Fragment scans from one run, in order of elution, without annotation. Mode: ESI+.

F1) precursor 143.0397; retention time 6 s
strong (>30%): 120.024 84.960
medium (5-30%): 97.008 102.970 102.013 78.997
weak (<5%): 120.981 60.987 83.930

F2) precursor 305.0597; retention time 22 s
strong (>30%): 305.060 156.009 198.056 172.040
medium (5-30%): 181.093 174.819
weak (<5%): 132.077

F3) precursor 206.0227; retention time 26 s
strong (>30%): 183.006 184.986
medium (5-30%): 116.053 56.050 173.022 122.927 58.958

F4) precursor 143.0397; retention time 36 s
strong (>30%): 120.024 84.960
medium (5-30%): 97.008 102.013 102.970
weak (<5%): 78.997 60.987

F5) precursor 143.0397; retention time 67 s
strong (>30%): 120.024 84.960
medium (5-30%): 97.008 102.013 102.970 78.997
weak (<5%): 60.987 143.040

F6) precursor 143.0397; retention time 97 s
strong (>30%): 120.024 84.960
medium (5-30%): 97.008 102.013 102.970
weak (<5%): 78.997 60.987

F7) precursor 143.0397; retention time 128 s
strong (>30%): 120.024
medium (5-30%): 97.008 84.960 102.013 78.997
weak (<5%): 102.970 60.987 60.958

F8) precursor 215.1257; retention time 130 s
strong (>30%): 215.126
medium (5-30%): 157.026 151.938
weak (<5%): 133.927 158.048 167.972 57.016

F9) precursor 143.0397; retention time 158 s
strong (>30%): 120.024
medium (5-30%): 97.008 84.960 102.013 78.997 79.018
weak (<5%): 60.958 102.970 88.023 60.987

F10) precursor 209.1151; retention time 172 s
strong (>30%): 84.960 209.115
medium (5-30%): 125.986 102.970 143.997 149.060 200.801 186.965
weak (<5%): 85.963 150.063 70.955

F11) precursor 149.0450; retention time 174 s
strong (>30%): 149.045
medium (5-30%): 91.057 125.961 89.940 130.966 93.037 73.047 107.950 75.026 121.029 122.019 130.028 131.032 97.007
weak (<5%): 90.903 107.086 72.937 134.023 92.095 56.936

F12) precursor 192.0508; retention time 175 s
strong (>30%): 169.035
medium (5-30%): 151.024 168.056 169.052 170.035 171.031 151.042 150.045
weak (<5%): 167.056 152.024

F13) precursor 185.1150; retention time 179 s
strong (>30%): 84.960 185.115
medium (5-30%): 102.970 143.997
weak (<5%): 162.008 120.981 120.966 125.987 143.980

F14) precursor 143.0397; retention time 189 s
strong (>30%): 120.024
medium (5-30%): 97.008 84.960 79.018 102.013 78.997 60.958
weak (<5%): 88.023 60.987 102.970 143.040

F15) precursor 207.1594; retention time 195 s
strong (>30%): 84.960 143.997
medium (5-30%): 125.986 102.970 120.981
weak (<5%): 184.969

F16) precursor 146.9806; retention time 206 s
strong (>30%): 123.965 124.015
medium (5-30%): 64.928 122.019 97.008 105.954 130.029 123.023
weak (<5%): 105.963 142.025 128.951 120.024 64.955 102.989 119.086 91.054 105.070

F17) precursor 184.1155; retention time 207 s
strong (>30%): 84.960 60.958 95.016
medium (5-30%): 161.100 81.070 101.984 79.021 93.037 61.011 102.970 143.997 118.968 162.007 119.960
weak (<5%): 77.006 184.115 75.026 110.896 145.098 120.965 62.990 124.912 50.925

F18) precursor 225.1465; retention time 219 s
strong (>30%): 225.147
medium (5-30%): 162.008 160.987 160.917 101.950 84.960 119.960 155.989 138.078 186.166 78.946 70.991 57.012

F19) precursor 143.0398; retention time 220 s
strong (>30%): 120.024
medium (5-30%): 97.008 79.018 84.960 102.013 88.023 60.958 78.997
weak (<5%): 70.013 60.987 102.970

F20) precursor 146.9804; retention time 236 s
strong (>30%): 123.964 124.015
medium (5-30%): 122.019 64.928 123.023 105.954 130.029 97.007 64.955
weak (<5%): 142.025 128.951 146.980

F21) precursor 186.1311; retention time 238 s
strong (>30%): 84.960 163.115 79.021 88.022
medium (5-30%): 93.036 61.011 95.016 75.026 145.105

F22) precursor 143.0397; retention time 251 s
strong (>30%): 120.024 79.018
medium (5-30%): 88.023 97.008 84.960 70.013 60.958 102.013 78.997 56.965
weak (<5%): 60.987

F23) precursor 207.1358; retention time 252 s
strong (>30%): 84.960
medium (5-30%): 143.997 125.986 102.970
weak (<5%): 120.981 207.136

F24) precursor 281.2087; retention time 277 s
strong (>30%): 281.208
medium (5-30%): 216.952 125.046 54.954
weak (<5%): 116.022 145.127 74.882 53.001

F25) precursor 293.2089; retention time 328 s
strong (>30%): 293.208
medium (5-30%): 245.842
weak (<5%): 77.892 97.099 83.084

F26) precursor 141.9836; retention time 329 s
strong (>30%): 79.018 120.024 118.968 88.023
medium (5-30%): 70.013 97.008 60.958 56.965 59.931 72.938 113.964 102.013
weak (<5%): 100.957 56.943 75.100 90.948 74.097 60.045 58.961

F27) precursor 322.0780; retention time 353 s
strong (>30%): 299.062
medium (5-30%): 283.030 300.062 281.050

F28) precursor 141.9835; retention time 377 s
strong (>30%): 79.018 88.023
medium (5-30%): 118.968 70.013 120.024 56.965
weak (<5%): 60.958 59.931 72.938 75.100 113.964 97.008

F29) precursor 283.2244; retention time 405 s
strong (>30%): 283.224
medium (5-30%): 57.071 95.702
weak (<5%): 155.757 57.507 56.400 52.863 58.165 59.549

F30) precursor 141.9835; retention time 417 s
strong (>30%): 79.018 118.968 88.023
medium (5-30%): 70.013 56.965 120.024 59.931 60.958 75.100
weak (<5%): 113.964 72.937 58.961 60.045 90.948

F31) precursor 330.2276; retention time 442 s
strong (>30%): 171.014 239.113
medium (5-30%): 153.003 155.019 307.211 223.119 240.115
weak (<5%): 221.102 289.203 308.212 307.018 172.014 259.737 118.080

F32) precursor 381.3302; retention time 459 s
strong (>30%): 381.330
medium (5-30%): 145.043 129.048 363.319 319.114 273.715 315.213 175.903

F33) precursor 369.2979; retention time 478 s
strong (>30%): 369.298
weak (<5%): 134.118 136.173

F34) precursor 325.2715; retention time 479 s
strong (>30%): 325.271
medium (5-30%): 229.359 100.412 98.467 60.705
weak (<5%): 57.130 58.597

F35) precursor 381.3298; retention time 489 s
strong (>30%): 381.330
medium (5-30%): 129.048 145.043
weak (<5%): 363.321 131.027 86.085 176.809

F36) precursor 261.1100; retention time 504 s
strong (>30%): 261.108
medium (5-30%): 233.153 149.922 132.876 232.274

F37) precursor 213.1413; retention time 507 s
strong (>30%): 149.941 131.930
medium (5-30%): 213.142 90.903 145.043 172.957 167.951 129.048
weak (<5%): 148.943 130.933

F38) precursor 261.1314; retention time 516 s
strong (>30%): 261.132
medium (5-30%): 164.997 202.097
weak (<5%): 146.812 52.050 53.006

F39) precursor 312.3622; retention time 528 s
strong (>30%): 312.361
medium (5-30%): 60.081
weak (<5%): 132.032 272.280 96.015 120.943 52.998

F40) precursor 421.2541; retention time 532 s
strong (>30%): 357.209 337.182
medium (5-30%): 375.219 339.198 146.981 335.166 345.206 263.162 74.033

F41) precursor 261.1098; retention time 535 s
strong (>30%): 261.109
medium (5-30%): 85.958 98.006 55.892 63.002

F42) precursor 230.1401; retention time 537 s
strong (>30%): 230.143 148.087
medium (5-30%): 58.066 224.076
weak (<5%): 62.061

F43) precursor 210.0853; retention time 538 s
strong (>30%): 128.951 146.961
medium (5-30%): 117.960 151.048 119.957 168.076 169.977
weak (<5%): 150.066 151.086 118.960 152.006 108.042 88.968 152.081 111.984 70.958 109.076 147.153 142.151 170.096

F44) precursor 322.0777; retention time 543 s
strong (>30%): 299.061
medium (5-30%): 283.030 300.063 281.051

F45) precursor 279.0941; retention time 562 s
strong (>30%): 279.094 219.058
medium (5-30%): 199.767

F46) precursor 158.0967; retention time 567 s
strong (>30%): 158.097
medium (5-30%): 102.091
weak (<5%): 117.960 68.018 141.988 58.943

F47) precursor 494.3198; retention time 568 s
strong (>30%): 365.168 253.043 309.105 421.230
medium (5-30%): 57.071 366.173 422.237 310.108 146.825

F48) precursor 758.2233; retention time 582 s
strong (>30%): 299.061 167.056 91.058
medium (5-30%): 359.028 73.047 239.096 149.045 281.053 285.009 139.968 225.044 344.974 334.368 221.085 458.257 70.038
weak (<5%): 58.927

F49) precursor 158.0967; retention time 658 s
strong (>30%): 158.097
medium (5-30%): 102.091
weak (<5%): 117.960 142.078 97.064 68.949 118.027

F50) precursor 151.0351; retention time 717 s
strong (>30%): 111.968 70.942 71.941 112.967 129.979
medium (5-30%): 88.953 71.952 70.958 88.004 130.978 89.002 88.969 97.010 148.977
weak (<5%): 89.951 98.007 130.967 106.963 72.937 100.014 115.964 101.011 111.020 133.975

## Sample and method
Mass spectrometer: Q Exactive
Material: Sigma chemical standard mixture
Method: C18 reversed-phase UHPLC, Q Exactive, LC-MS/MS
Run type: standard
Title: ONR - Primary - Standards
MassIVE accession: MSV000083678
